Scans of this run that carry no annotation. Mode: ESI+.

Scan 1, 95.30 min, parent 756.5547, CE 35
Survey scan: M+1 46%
strong (>30%): 371.4236 410.8206 478.3088 480.5753 498.2012 500.8389 502.4628 564.5337 740.6141
medium (5-30%): 451.9840

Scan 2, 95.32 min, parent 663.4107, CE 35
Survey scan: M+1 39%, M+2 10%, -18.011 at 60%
strong (>30%): 267.1230 501.4117 502.5139 628.5021 645.4708 646.4537
medium (5-30%): 269.2342 307.1237 520.3934 610.5121

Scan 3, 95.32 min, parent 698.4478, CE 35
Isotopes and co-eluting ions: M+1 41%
strong (>30%): 502.3818 503.4479 647.3474 665.4152
medium (5-30%): 444.6622 485.1378 501.3998 645.9228 664.6556 682.5098

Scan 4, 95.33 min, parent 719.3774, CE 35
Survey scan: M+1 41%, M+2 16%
strong (>30%): 507.2848
medium (5-30%): 469.2181 560.5565 575.2968 577.4731 578.4629 584.4224 595.7744 700.8842
weak (<5%): 549.5541

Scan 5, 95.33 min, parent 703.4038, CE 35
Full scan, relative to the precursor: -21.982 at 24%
strong (>30%): 491.2692
medium (5-30%): 453.2386

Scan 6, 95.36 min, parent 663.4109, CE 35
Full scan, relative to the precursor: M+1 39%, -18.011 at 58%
strong (>30%): 501.5300 502.5308 646.4139
medium (5-30%): 267.1132 500.8082 519.3139 520.4891 627.4440 628.5251 645.4567

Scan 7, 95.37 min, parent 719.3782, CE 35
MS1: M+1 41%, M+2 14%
strong (>30%): 469.3373 507.2623 577.5366
medium (5-30%): 521.6280 583.9128 584.6013 701.3116
weak (<5%): 620.7028 659.7631 683.3361

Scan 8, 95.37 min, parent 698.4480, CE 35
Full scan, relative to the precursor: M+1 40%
strong (>30%): 501.5415 502.3724 503.4575 647.3652
medium (5-30%): 273.2107 370.8562 415.2001 664.7966 665.5337 682.5560

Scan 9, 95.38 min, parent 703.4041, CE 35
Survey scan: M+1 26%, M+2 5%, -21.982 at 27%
strong (>30%): 491.2822
medium (5-30%): 453.3181

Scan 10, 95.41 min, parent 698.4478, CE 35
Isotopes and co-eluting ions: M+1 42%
strong (>30%): 501.3918 645.3353
medium (5-30%): 483.5067 663.2812
weak (<5%): 307.3293 409.4150 519.3779 599.5945 627.2598 662.6111

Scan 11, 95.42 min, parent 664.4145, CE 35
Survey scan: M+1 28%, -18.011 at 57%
strong (>30%): 502.4003 628.3934 645.6392 646.5161
medium (5-30%): 267.1008 269.2863 501.5161 520.4589 608.2428 610.3567

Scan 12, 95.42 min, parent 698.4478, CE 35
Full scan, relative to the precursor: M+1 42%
strong (>30%): 503.4294 647.4569
medium (5-30%): 354.9486 469.2214 487.0179 502.2780 520.5110 583.4402 664.5168 665.1819

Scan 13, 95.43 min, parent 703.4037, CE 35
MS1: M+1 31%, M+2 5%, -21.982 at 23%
strong (>30%): 491.2734
medium (5-30%): 453.2970

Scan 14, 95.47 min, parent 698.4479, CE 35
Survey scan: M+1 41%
strong (>30%): 501.4388 645.3543
medium (5-30%): 483.4826 663.2995
weak (<5%): 307.3423 409.2681 599.5499 609.4449 627.4446

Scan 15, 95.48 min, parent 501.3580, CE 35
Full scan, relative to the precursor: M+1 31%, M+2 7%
strong (>30%): 391.2823 409.3492 483.4091
medium (5-30%): 149.1164 159.0105 195.2265 213.1052 215.1131 427.4321 445.4103

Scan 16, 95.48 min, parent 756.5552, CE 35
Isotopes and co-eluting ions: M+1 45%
strong (>30%): 478.4316 496.4617 500.5305 501.5436 561.3934 617.3683 652.5257 694.9519 739.8359 740.5700

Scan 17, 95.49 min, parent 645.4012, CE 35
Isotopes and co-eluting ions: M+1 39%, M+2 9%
strong (>30%): 609.7994 610.5377 627.5954 628.4483
medium (5-30%): 269.1852 341.2823 342.3328 416.3620 433.1513 434.3387

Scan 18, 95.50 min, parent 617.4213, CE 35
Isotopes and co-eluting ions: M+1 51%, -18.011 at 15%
strong (>30%): 599.3643
medium (5-30%): 233.2182 263.1469 311.2237 329.1570 377.3256 431.3773 525.3088 559.5223 581.3785

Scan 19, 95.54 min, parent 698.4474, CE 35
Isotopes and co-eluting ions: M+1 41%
strong (>30%): 501.4007 645.3314
medium (5-30%): 483.3964 663.3152
weak (<5%): 307.1953 409.3514 519.3411 599.5139 627.3809

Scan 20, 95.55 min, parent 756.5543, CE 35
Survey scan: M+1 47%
strong (>30%): 478.7494 480.3300 496.2883 497.3695 498.5200 501.5303 502.5181 548.0549 617.7225 698.7530

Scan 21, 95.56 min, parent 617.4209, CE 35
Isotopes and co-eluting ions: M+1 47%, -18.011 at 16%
strong (>30%): 599.3389
medium (5-30%): 263.3031 331.2292 365.4304 377.3558 391.3748 431.3241 557.0008 559.4006 581.2690

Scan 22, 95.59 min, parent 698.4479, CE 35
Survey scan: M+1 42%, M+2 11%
strong (>30%): 502.4163 600.4248 646.5267
medium (5-30%): 384.8312 432.2484 479.3040 501.2570 608.8867 663.5920 681.2839

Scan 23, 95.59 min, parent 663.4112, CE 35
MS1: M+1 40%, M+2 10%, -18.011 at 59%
strong (>30%): 501.4252 607.4312 645.3914
medium (5-30%): 269.1914 307.2368 413.4570 519.4019 551.3433 627.4926 644.7899

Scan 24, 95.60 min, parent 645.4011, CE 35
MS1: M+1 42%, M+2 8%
strong (>30%): 341.2531 433.2963 609.3474 627.4395
medium (5-30%): 269.1655 323.2608 359.3177 395.1846 415.3130 501.4177

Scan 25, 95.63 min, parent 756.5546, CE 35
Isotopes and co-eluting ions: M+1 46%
strong (>30%): 478.3970 496.3724 500.2972
medium (5-30%): 321.2915 518.5849 573.4486 659.6740 695.8030 738.5445 739.5685

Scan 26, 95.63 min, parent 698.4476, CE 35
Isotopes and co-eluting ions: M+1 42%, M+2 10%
strong (>30%): 502.3834 646.4256
medium (5-30%): 471.2780 484.4893 501.3942 516.5010 639.3920 645.6318 664.1590 681.2277

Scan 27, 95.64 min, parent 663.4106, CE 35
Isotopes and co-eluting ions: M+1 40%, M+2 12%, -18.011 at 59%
strong (>30%): 501.4266 607.2726 645.4836
medium (5-30%): 267.2534 269.2834 519.4551 551.3878 609.4041 627.5206 644.6581

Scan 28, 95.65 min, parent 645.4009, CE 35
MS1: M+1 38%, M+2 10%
strong (>30%): 269.1884 341.1874 433.3036 609.3564 627.3220
medium (5-30%): 323.2293 359.2181 415.3275 501.4663 591.3683

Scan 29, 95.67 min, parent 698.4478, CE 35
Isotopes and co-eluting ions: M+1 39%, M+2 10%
strong (>30%): 501.5042 502.4054 646.4351
medium (5-30%): 475.3510 484.3737 600.6751 645.7896 663.5394 664.4577 681.0063

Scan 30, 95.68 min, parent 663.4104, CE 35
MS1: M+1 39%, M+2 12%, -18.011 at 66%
strong (>30%): 501.3863 607.3971 645.3289
medium (5-30%): 307.2394 341.2365 413.1794 519.3224 551.2853 609.3587 627.4314

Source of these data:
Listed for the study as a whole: Petroselinum crispum, blank sample
Instrument: LTQ-FT (Thermo Fisher Scientific)
This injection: tissue: shoot; organism: Petroselinum crispum; treatment: greenhouse grown, 34S labeled; cultivar: Paramount
Dataset: LC-MS analysis of parsley
Repository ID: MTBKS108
